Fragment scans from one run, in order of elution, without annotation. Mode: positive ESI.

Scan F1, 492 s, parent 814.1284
     peak       m/z         I
        1   814.139       130
        2   811.091       130
        3   795.666       129
        4   185.905        62
        5   184.073       999

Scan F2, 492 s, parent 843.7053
     peak       m/z         I
        1   815.719        85
        2   785.589        42
        3   772.594        62
        4   760.596        61
        5   632.660        56
        6   186.077        30
        7   185.079       272
        8   184.073       999
        9    86.097        21

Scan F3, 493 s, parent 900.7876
     peak       m/z         I
        1   900.788       999
        2   897.841        17
        3   841.608       544
        4   829.712        45
        5   717.614       108
        6   695.635        32
        7   198.089        32
        8    86.099        61

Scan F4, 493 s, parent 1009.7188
     peak       m/z         I
        1  1009.731       242
        2   815.698       999
        3   184.074       118

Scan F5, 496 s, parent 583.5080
     peak       m/z         I
        1   583.506       999
        2   389.058       138
        3   371.055        32
        4   279.269       270
        5   195.037       126
        6    95.093        10

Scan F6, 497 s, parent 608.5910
     peak       m/z         I
        1   590.583       999
        2   572.563        60
        3   254.248        39
        4   250.252       104
        5   236.236       411
        6   224.235        42

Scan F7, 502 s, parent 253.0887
     peak       m/z         I
        1   253.089       114
        2   195.036       999
        3   152.990        31
        4   134.978        59
        5   116.969       811
        6   114.953        32
        7    59.064       459

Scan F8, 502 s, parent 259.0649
     peak       m/z         I
        1   259.065       999
        2   218.022       360
        3   217.021       335
        4   158.027        26
        5   158.009       104
        6    98.982        82

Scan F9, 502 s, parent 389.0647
     peak       m/z         I
        1   389.064        50
        2   371.053       168
        3   195.036       999
        4   152.989        24
        5   134.979        46
        6   116.969       335

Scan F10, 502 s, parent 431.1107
     peak       m/z         I
        1   431.113        54
        2   237.081       999
        3   195.035       658
        4   134.979        41
        5   116.969       180

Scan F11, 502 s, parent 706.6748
     peak       m/z         I
        1   706.671       999
        2   704.390        24
        3   630.612       167
        4   184.069        37
        5    59.086        11
        6    59.072        49
        7    59.063       115

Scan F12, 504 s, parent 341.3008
     peak       m/z         I
        1   299.159       268
        2   259.063       999
        3   165.073       199
        4    69.077       129

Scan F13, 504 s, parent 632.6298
     peak       m/z         I
        1   632.624       999
        2   614.657        58
        3   614.624        50
        4   614.607        26
        5   614.583        37
        6   602.620        45
        7   283.277         9
        8   282.276        45
        9   266.276        13
       10   265.273       119
       11   264.294         8
       12   264.267       248
       13   252.267        33

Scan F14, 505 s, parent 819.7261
     peak       m/z         I
        1   819.715       999
        2   817.150         6
        3   817.113        18
        4   802.647         6
        5   761.574        10
        6   760.533         5
        7   760.483         6
        8   759.561         6
        9   721.478         6
       10   636.620         7
       11   520.391         8
       12   197.042         6
       13   196.039        16
       14   195.037        34
       15   186.076        21
       16   185.076        31
       17   184.073       167

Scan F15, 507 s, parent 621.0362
     peak       m/z         I
        1   621.035       939
        2   603.029       800
        3   445.016        91
        4   427.017       999
        5   426.992        30
        6   324.908       307
        7   232.985       219
        8   217.016        21
        9   146.880        35

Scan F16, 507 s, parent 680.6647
     peak       m/z         I
        1   680.664       999
        2   670.607       120
        3   663.553        11
        4   663.457        15
        5   662.665        19
        6   662.628        11
        7   645.568         8
        8   607.401         5
        9   604.611        24
       10   604.591         8
       11   369.363        23
       12   369.347        15
       13   264.271        19
       14    59.064       139

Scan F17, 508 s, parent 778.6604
     peak       m/z         I
        1   771.602        87
        2   761.652        57
        3   743.622       999
        4   725.653       112
        5   725.619        56
        6   473.357        23
        7   473.330       287
        8   461.296        22
        9   237.048        40
       10   221.048       364
       11   193.016        72
       12   184.079        21

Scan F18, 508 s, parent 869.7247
     peak       m/z         I
        1   869.717       999
        2   851.779        28
        3   851.701       130
        4   811.599        58
        5   769.630        22
        6   755.600        16
        7   615.510        10
        8   613.481       273
        9   595.477        24
       10   589.474       125
       11   587.476        26
       12   587.465         9
       13   575.505       137
       14   559.498        18
       15   491.413        17
       16   277.220        73
       17   259.203        16
       18   184.073        28

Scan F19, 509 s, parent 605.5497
     peak       m/z         I
        1   605.551       999
        2   603.638        37
        3   587.592       170
        4   575.599        42
        5   283.283        36
        6   282.280        53
        7   267.267        12
        8   265.271       290
        9   264.269       349
       10   254.246        15
       11   253.271        14
       12   252.269        42
       13   251.261        19
       14   250.252        36
       15   237.242       116
       16   236.238       151
       17   224.244        15
       18   217.016        21

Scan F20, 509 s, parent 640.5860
     peak       m/z         I
        1   640.581       138
        2   605.544       999
        3   341.304       251
        4   339.288       176
        5   264.267        51
        6   195.038        30

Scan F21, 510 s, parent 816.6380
     peak       m/z         I
        1   816.637       418
        2   814.090        39
        3   798.670        21
        4   757.532        46
        5   727.576        73
        6   675.615        24
        7   654.663        37
        8   604.605        43
        9   195.036       999
       10   185.077        95
       11   184.101        25
       12   184.073       749
       13   116.969        70

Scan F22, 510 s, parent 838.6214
     peak       m/z         I
        1   838.628       715
        2   791.544        25
        3   780.555        22
        4   779.608       203
        5   761.502        30
        6   655.618        62
        7   644.593       999
        8   217.018        80
        9   184.073        31

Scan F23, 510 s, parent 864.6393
     peak       m/z         I
        1   864.646       435
        2   838.686        34
        3   670.612       999
        4   655.625        30
        5   217.015        50

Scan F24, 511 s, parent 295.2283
     peak       m/z         I
        1   295.226       184
        2   277.218       549
        3   259.201        43
        4   237.083       843
        5   195.036       999
        6   179.142        54
        7   151.109       131
        8   134.980        78
        9   125.098        22
       10   119.092        29
       11   116.969       626
       12    93.075        52
       13    88.941        50
       14    81.071        24

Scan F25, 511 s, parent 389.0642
     peak       m/z         I
        1   389.066        50
        2   371.054       163
        3   195.036       999
        4   152.989        29
        5   134.978        50
        6   116.969       347

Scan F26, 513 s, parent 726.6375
     peak       m/z         I
        1   726.628       999
        2   667.511       147
        3   369.348       347

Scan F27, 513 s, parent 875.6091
     peak       m/z         I
        1   857.674       104
        2   857.615       139
        3   815.662        68
        4   787.535       133
        5   771.565       132
        6   692.611       125
        7   490.293        79
        8   195.036       999

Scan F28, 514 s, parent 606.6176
     peak       m/z         I
        1   606.614       999
        2   604.695        20
        3   588.603       280
        4   340.357       103
        5   284.294        43
        6   266.283       274

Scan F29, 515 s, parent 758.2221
     peak       m/z         I
        1   758.221       999
        2   503.108       168
        3   445.119         5
        4   429.089        88
        5   415.039        90
        6   355.066        60
        7   341.018        71
        8   326.961         7
        9   295.103        12
       10   281.050       171
       11   267.001        12
       12   221.083        33
       13   207.032        12
       14   147.067        25

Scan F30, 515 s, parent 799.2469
     peak       m/z         I
        1   799.254        22
        2   781.084        70
        3   605.072       364
        4   587.055       163
        5   411.046       999
        6   393.036        26
        7   217.018       544

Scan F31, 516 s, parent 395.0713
     peak       m/z         I
        1   395.076       611
        2   335.056        31
        3   232.981        66
        4   219.054        38
        5   201.044       999
        6   140.987       133

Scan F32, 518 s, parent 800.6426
     peak       m/z         I
        1   782.653        80
        2   690.621        75
        3   659.639       374
        4   646.605        72
        5   579.517        91
        6   522.452        87
        7   412.043       125
        8   411.040        58
        9   261.219        46
       10   217.017       182
       11   195.036       999
       12   185.075       220
       13   184.072       704
       14   116.985        31
       15   116.969        86

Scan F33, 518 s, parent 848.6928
     peak       m/z         I
        1   848.683       999
        2   830.742        15
        3   813.478        12
        4   788.592        36
        5   788.539        11
        6   788.472        11
        7   766.591        24
        8   688.465        17
        9   654.646        93
       10   654.619       123
       11   601.512        13
       12   577.518        12
       13   575.451         9
       14   217.019         8
       15   186.077         7
       16   184.074        50

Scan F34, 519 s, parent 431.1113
     peak       m/z         I
        1   237.083       999
        2   195.036       657
        3   134.979        48
        4   116.982        22
        5   116.969       168

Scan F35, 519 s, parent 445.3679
     peak       m/z         I
        1   445.364       999
        2   429.104        31
        3   429.086        31
        4   427.364       184
        5   417.370       121
        6   341.017       164
        7   305.202        52
        8   219.135        88
        9   217.125        44
       10   203.105        63
       11   195.033       166
       12   193.078       185
       13   179.181        79
       14   165.085        38
       15   163.152        57
       16   139.077       157
       17   116.970        48
       18    95.089        29

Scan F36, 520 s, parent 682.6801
     peak       m/z         I
        1   658.644       106
        2   658.610       999
        3   619.612        69
        4   184.074        37
        5    59.061        48

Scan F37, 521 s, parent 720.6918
     peak       m/z         I
        1   720.695       999
        2   579.536       616
        3   369.350       265
        4   317.211        33
        5    59.066       131

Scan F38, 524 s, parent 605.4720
     peak       m/z         I
        1   605.476       417
        2   411.049       999
        3   335.172       215
        4   293.223        89
        5   293.206        22
        6   279.114       153
        7   217.018       879

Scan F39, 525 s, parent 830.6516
     peak       m/z         I
        1   812.540       137
        2   771.483       200
        3   770.604        89
        4   743.470        22
        5   723.354        43
        6   723.337       129
        7   686.444        21
        8   647.501       102
        9   636.557       162
       10   471.060        52
       11   195.035       617
       12   185.074        38
       13   184.074       999
       14   124.998        36
       15   116.968        95

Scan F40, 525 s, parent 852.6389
     peak       m/z         I
        1   852.644       828
        2   793.634       102
        3   793.611       241
        4   792.581       102
        5   792.522       178
        6   740.613        98
        7   658.639       286
        8   658.606       999
        9   578.523        22
       10   571.462        86
       11   217.021       180
       12   184.072       209

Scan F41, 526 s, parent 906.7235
     peak       m/z         I
        1   903.883        54
        2   903.849        86
        3   891.706        53
        4   888.768        76
        5   871.736       999
        6   853.733       141
        7   843.755        49
        8   788.666        76
        9   747.615       725
       10   615.497       887
       11   589.479       516
       12   587.496        67
       13   577.517       625
       14   533.430        51
       15   491.374       323
       16   467.374        53
       17   277.216       129
       18   184.073       391

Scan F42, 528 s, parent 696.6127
     peak       m/z         I
        1   679.563       133
        2   678.683        26
        3   581.568        22
        4   581.540       243
        5   369.351       999
        6   311.221       135
        7   293.210        88
        8   243.212        29
        9   215.177        29
       10   184.071        23
       11   161.132        24
       12   147.116        25

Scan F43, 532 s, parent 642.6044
     peak       m/z         I
        1   642.611       630
        2   607.557       999
        3   341.333        57
        4   341.302       340
        5   195.039        32

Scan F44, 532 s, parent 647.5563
     peak       m/z         I
        1   647.706        10
        2   647.655        70
        3   647.556       999
        4   647.500       105
        5   647.442       127
        6   647.422        90
        7   647.359        40
        8   647.223        75

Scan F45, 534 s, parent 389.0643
     peak       m/z         I
        1   389.065        51
        2   371.053       175
        3   195.036       999
        4   152.990        24
        5   134.979        50
        6   116.969       334

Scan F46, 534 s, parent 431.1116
     peak       m/z         I
        1   431.114        58
        2   237.082       999
        3   195.036       663
        4   134.977        56
        5   116.968       206

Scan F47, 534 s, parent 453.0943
     peak       m/z         I
        1   453.089       226
        2   259.064       999
        3   217.020       328
        4   195.029        30

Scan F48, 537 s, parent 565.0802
     peak       m/z         I
        1   565.082        79
        2   371.053       999
        3   353.044        49
        4   329.008       132
        5   310.996        61
        6   268.949        42
        7   195.035       306
        8   116.969        35

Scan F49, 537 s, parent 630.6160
     peak       m/z         I
        1   630.611       999
        2   280.294        23

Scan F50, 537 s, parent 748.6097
     peak       m/z         I
        1   748.609       999
        2   689.372        35
        3   670.582        34
        4   492.396        49
        5   446.367        19
        6   432.363        37
        7   432.346        88
        8   369.358        51
        9   184.070        12

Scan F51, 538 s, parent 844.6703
     peak       m/z         I
        1   844.671       999
        2   827.711        53
        3   786.618        25
        4   786.586        23
        5   659.605        36
        6   632.625        37
        7   590.492        19
        8   195.036       919
        9   184.074        48
       10   116.969        65

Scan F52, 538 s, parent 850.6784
     peak       m/z         I
        1   850.674       999
        2   815.682        22
        3   815.655        15
        4   799.659        20
        5   799.629        15
        6   656.640       543
        7   603.547        13
        8   551.436        29
        9   295.072        31
       10   217.017        62
       11   184.074        78

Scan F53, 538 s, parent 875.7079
     peak       m/z         I
        1   875.715       999
        2   840.700        29
        3   815.662        28
        4   790.612        21
        5   715.484        76
        6   714.459        20
        7   672.610        39
        8   575.492        53
        9   549.497       122
       10   447.354        10
       11   393.319        15
       12   309.215        39
       13   291.214        17
       14   285.225        17
       15   196.046         7
       16   195.037        33
       17   184.077        42
       18   116.969         5

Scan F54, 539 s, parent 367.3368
     peak       m/z         I
        1   367.337       999
        2   145.104       330
        3   116.966        74
        4    59.063        26

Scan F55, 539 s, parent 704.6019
     peak       m/z         I
        1   704.602       185
        2   669.551       185
        3   405.349        87
        4   370.353        41
        5   369.354       999
        6   300.266        99
        7   257.219       161
        8   185.093        39
        9   185.076        78
       10   184.088        58
       11   184.072       361

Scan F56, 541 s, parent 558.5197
     peak       m/z         I
        1   558.525       999
        2   299.263        52
        3   166.093        10
        4   165.090       232
        5   130.159       158

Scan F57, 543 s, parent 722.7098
     peak       m/z         I
        1   722.709       999
        2   664.676         6
        3   664.640        13
        4   646.683         9
        5   646.654        11
        6   646.634        30
        7   581.549         6
        8   579.533        12
        9   369.347        12
       10   278.283        11
       11   264.267        10
       12    59.086         6
       13    59.065       161

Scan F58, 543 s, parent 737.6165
     peak       m/z         I
        1   737.613       999
        2   702.567        86
        3   684.556        11
        4   619.551        38
        5   619.506       503
        6   579.548        18
        7   579.527        23
        8   563.437        26
        9   432.290        45
       10   431.277        50
       11   353.205        18
       12   299.171        11
       13   180.002        13
       14   179.007        12
       15    59.079        13
       16    59.063        45

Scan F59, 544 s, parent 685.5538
     peak       m/z         I
        1   685.553       999
        2   683.397        22
        3   625.324         9
        4   524.474        12
        5   496.453        30
        6   495.436         9
        7   468.412       170
        8   467.408        82
        9   440.380        84
       10   439.417         9
       11   439.381        67
       12   412.349        25
       13   411.355        12
       14   369.347        22
       15   317.211        52
       16   278.288        17
       17   264.271        29
       18   183.174        10

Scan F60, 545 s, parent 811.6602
     peak       m/z         I
        1   811.661       999
        2   809.044        35
        3   794.636        28
        4   753.589        20
        5   726.554        26
        6   628.536        18
        7   598.501        18
        8   383.184        36
        9   185.076        74
       10   184.073       641
       11   125.000        20

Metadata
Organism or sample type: Homo sapiens
Method: QTOF positive mode
Material: plasma
Title: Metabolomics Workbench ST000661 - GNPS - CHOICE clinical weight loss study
